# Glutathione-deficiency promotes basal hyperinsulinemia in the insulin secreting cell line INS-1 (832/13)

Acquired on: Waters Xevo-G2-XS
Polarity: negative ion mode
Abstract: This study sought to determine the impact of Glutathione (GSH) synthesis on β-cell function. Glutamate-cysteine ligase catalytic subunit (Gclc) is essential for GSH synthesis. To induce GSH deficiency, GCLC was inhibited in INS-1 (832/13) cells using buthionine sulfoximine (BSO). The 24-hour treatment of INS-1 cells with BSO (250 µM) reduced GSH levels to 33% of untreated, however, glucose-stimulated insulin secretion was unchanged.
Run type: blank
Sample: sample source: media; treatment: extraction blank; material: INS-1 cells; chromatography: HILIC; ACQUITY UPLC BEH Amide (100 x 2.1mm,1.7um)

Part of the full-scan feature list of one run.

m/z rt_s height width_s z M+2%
915.609 29 7.5e5 1 1 13
913.595 29 1.9e5 2 1 -
641.097 29 8.8e4 2 1 16
937.591 29 6.5e4 1 1 -
543.061 29 6.3e4 2 1 -
564.349 29 5.6e4 2 1 -
461.058 29 1.9e5 2 1 -
323.172 29 1.8e5 3 1 -
283.139 29 6.7e4 1 - -
491.347 29 5.8e4 1 - -
559.317 29 4.3e4 2 - -
353.184 29 4.0e4 2 1 -
550.281 29 3.8e4 2 1 10
485.074 29 1.0e6 1 1 9
387.040 29 2.0e5 2 1 -
559.095 29 1.7e5 2 1 20
379.054 29 1.4e5 1 1 -
477.087 29 1.4e5 2 1 -
309.158 29 1.2e5 3 1 -
359.133 29 5.0e4 2 1 -
529.308 29 4.7e4 1 1 -
403.070 30 2.1e6 2 - -
251.097 30 6.5e5 1 1 -
405.066 30 1.7e5 1 - -
295.140 30 9.6e4 3 1 -
403.272 30 8.7e4 1 - -
239.065 30 7.5e4 2 - -
305.035 30 6.0e5 2 1 8
264.070 30 1.7e5 1 - -
303.203 30 1.4e5 2 - -
233.156 30 1.3e5 2 - -
165.043 30 1.3e5 2 1 -
227.007 30 1.1e5 1 - -
655.428 30 1.5e6 1 1 6
321.066 30 6.6e5 2 1 -
273.130 30 2.5e5 2 2 -
593.306 30 1.7e5 2 1 9
297.049 30 1.5e5 2 - -
208.100 30 9.8e4 2 1 -
677.411 30 9.6e4 2 1 9
